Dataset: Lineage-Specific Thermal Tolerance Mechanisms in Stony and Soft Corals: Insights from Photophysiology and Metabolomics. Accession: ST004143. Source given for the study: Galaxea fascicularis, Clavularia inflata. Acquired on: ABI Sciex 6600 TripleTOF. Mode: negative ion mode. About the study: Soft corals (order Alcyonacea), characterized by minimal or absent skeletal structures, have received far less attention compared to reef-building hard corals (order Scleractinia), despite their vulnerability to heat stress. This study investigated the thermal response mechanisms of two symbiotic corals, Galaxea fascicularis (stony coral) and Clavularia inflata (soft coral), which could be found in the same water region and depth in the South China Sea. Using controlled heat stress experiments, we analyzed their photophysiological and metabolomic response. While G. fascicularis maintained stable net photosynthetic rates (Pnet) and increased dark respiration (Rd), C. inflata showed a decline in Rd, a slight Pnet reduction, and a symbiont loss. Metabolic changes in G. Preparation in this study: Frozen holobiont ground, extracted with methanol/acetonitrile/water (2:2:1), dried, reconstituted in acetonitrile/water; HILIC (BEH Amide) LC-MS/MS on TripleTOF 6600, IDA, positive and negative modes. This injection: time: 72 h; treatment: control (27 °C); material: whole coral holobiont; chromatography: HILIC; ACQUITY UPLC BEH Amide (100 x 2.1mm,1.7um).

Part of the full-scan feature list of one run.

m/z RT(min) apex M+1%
158.845 0.94 6.3e6 -
237.972 0.94 6.3e6 -
142.917 0.94 3.4e6 -
140.919 0.94 2.8e6 -
324.987 0.94 2.2e6 -
419.046 0.94 1.5e6 -
239.970 0.95 6.0e6 -
177.870 0.95 3.5e6 -
322.988 0.95 2.0e6 -
268.986 0.95 2.0e6 -
655.346 0.95 1.8e6 -
277.987 0.95 1.5e6 -
175.872 0.95 1.2e6 -
238.754 0.96 1.2e7 -
240.751 0.96 1.1e7 -
179.844 0.96 8.8e6 -
321.040 0.96 5.8e6 -
236.756 0.96 4.0e6 -
243.766 0.96 4.0e6 -
242.749 0.96 3.6e6 -
338.055 0.96 2.4e6 -
241.768 0.96 2.2e6 -
198.799 0.96 1.9e6 -
399.013 0.96 1.8e6 -
251.970 0.96 1.7e6 -
286.740 0.96 1.1e6 -
184.823 0.97 8.0e6 -
317.089 0.97 4.7e6 -
213.052 0.97 3.2e6 -
547.352 0.97 2.3e6 -
294.954 0.97 2.1e6 -
349.071 0.97 1.9e6 -
295.192 0.97 1.7e6 -
393.131 0.97 1.4e6 -
181.842 0.98 7.4e6 -
652.343 0.98 4.3e6 48
245.764 0.98 2.2e6 -
397.016 0.98 1.9e6 -
698.368 0.98 1.9e6 -
682.354 0.98 1.8e6 -
200.797 0.98 9.0e5 -
241.083 0.98 8.4e5 -
675.349 0.99 7.0e6 27
176.850 0.99 3.5e6 -
167.108 0.99 3.1e6 -
638.328 0.99 2.5e6 -
640.326 0.99 2.4e6 -
696.370 0.99 1.9e6 -
350.025 0.99 1.9e6 -
233.042 0.99 1.5e6 -
180.837 0.99 1.3e6 -
293.972 0.99 1.2e6 -
266.981 1.00 1.4e7 -
668.338 1.00 1.3e7 32
264.983 1.00 1.3e7 -
937.514 1.00 1.1e7 54
381.265 1.00 5.7e6 20
562.305 1.00 2.7e6 -
463.379 1.00 2.5e6 -
182.841 1.00 2.4e6 -
270.984 1.00 2.2e6 -
267.197 1.00 1.9e6 -
352.022 1.00 1.9e6 -
463.226 1.00 1.7e6 -
509.184 1.00 1.6e6 -
78.922 1.01 1.4e7 -
122.976 1.01 1.3e7 -
626.310 1.01 1.1e7 31
624.312 1.01 9.7e6 31
862.541 1.01 5.2e6 42
595.422 1.01 3.5e6 -
198.006 1.01 1.8e6 -
415.149 1.01 1.1e6 -
157.041 1.01 1.1e6 -
200.986 1.01 8.1e5 -
588.412 1.02 9.0e6 28
229.002 1.02 6.9e6 -
325.104 1.02 4.4e6 -
217.062 1.02 4.0e6 -
181.051 1.02 3.8e6 -
365.018 1.02 3.5e6 -
445.273 1.02 2.9e6 -
195.103 1.02 2.2e6 -
277.181 1.02 2.1e6 -
560.307 1.02 2.0e6 -
449.131 1.02 1.5e6 -
385.259 1.02 1.5e6 -
278.078 1.02 1.4e6 -
285.975 1.02 1.3e6 -
375.290 1.03 6.1e6 37
435.252 1.03 4.0e6 -
359.223 1.03 3.7e6 -
572.417 1.03 2.9e6 -
363.020 1.03 2.5e6 -
293.212 1.03 2.5e6 -
709.432 1.03 2.0e6 -
558.402 1.03 1.9e6 -
265.181 1.03 1.5e6 -
496.158 1.03 1.5e6 -
110.940 1.03 9.9e5 -
